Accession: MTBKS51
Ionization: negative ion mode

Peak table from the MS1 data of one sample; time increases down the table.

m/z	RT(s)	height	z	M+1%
479.323	1047	1.6e1	-	-
886.702	1047	1.5e1	-	-
900.624	1047	1.0e1	-	-
764.564	1048	2.4e1	-	-
468.331	1048	1.7e1	-	-
807.628	1048	1.5e1	-	-
293.176	1048	1.3e1	-	-
831.559	1048	7.1e0	-	-
113.926	1048	4.5e1	-	-
683.508	1048	3.5e1	-	-
325.188	1048	2.3e1	-	-
711.515	1048	2.0e1	-	-
114.934	1048	1.1e1	-	-
691.539	1049	4.2e1	-	-
218.821	1049	3.9e1	-	-
118.901	1049	2.5e1	-	-
668.516	1049	2.3e1	-	-
132.870	1049	1.7e1	-	-
692.532	1050	2.4e1	-	-
667.505	1050	3.4e1	-	-
137.897	1050	1.3e1	-	-
805.624	1051	3.2e1	-	-
695.551	1051	3.6e1	-	-
222.848	1051	1.5e1	-	-
637.149	1051	1.4e1	-	-
713.503	1052	2.1e1	-	-
653.495	1052	1.8e1	-	-
195.807	1052	8.1e0	-	-
1339.005	1052	7.2e0	-	-
135.897	1052	3.6e1	-	-
917.655	1052	1.8e1	-	-
184.862	1052	1.6e1	-	-
791.533	1052	9.1e0	-	-
139.939	1052	6.4e0	-	-
915.664	1053	3.5e1	-	-
886.682	1053	2.7e1	-	-
715.172	1053	1.0e1	-	-
691.530	1053	4.1e1	-	-
925.222	1053	2.3e1	1	90
407.272	1053	1.4e1	-	-
1337.989	1053	6.9e0	-	-
495.329	1054	1.1e1	-	-
667.529	1054	1.8e1	-	-
645.539	1055	1.7e1	-	-
714.159	1055	1.5e1	-	-
312.734	1055	3.7e1	-	-
671.493	1055	2.6e1	-	-
887.637	1055	2.1e1	-	-
753.527	1055	1.5e1	-	-
685.522	1056	3.8e1	-	-
899.667	1056	9.1e0	-	-
205.870	1057	3.0e1	-	-
915.665	1058	2.1e1	-	-
847.507	1058	1.2e1	-	-
238.840	1058	9.1e0	-	-
886.692	1059	1.2e1	-	-
293.177	1059	1.0e1	-	-
1001.256	1059	9.1e0	-	-
125.929	1060	2.0e1	-	-
916.651	1060	1.5e1	-	-
102.930	1060	1.1e1	-	-
256.093	1060	8.0e0	-	-
613.419	1061	2.7e1	-	-
764.573	1061	3.3e1	-	-
223.806	1061	2.8e1	-	-
765.593	1061	2.6e1	-	-
667.511	1061	2.1e1	-	-
467.313	1061	2.1e1	-	-
395.266	1061	9.9e0	-	-
639.493	1061	8.1e0	-	-
160.919	1062	1.1e1	-	-
755.569	1062	1.1e1	-	-
481.334	1063	2.8e1	-	-
572.440	1063	2.3e1	-	-
714.174	1063	1.4e1	-	-
871.676	1063	9.1e0	-	-
325.184	1063	1.2e1	-	-
150.889	1063	9.1e0	-	-
613.429	1065	3.9e1	-	-
479.372	1065	1.0e1	-	-
691.533	1065	3.8e1	-	-
717.573	1065	2.1e1	-	-
1013.606	1065	1.8e1	-	-
222.840	1065	1.7e1	-	-
145.923	1066	7.1e0	-	-
137.894	1067	1.0e1	-	-
368.961	1067	8.1e0	-	-
125.902	1068	4.1e1	-	-
223.800	1068	4.1e1	-	-
452.325	1068	1.4e1	-	-
316.733	1072	4.1e1	-	-
232.771	1073	2.1e1	-	-
179.844	1074	3.4e1	-	-
394.696	1074	2.9e1	-	-
245.805	1074	3.8e1	-	-
157.863	1074	3.5e1	-	-
122.894	1074	3.5e1	-	-
531.678	1075	3.4e1	-	-
129.872	1075	3.3e1	-	-
100.929	1075	2.8e1	-	-
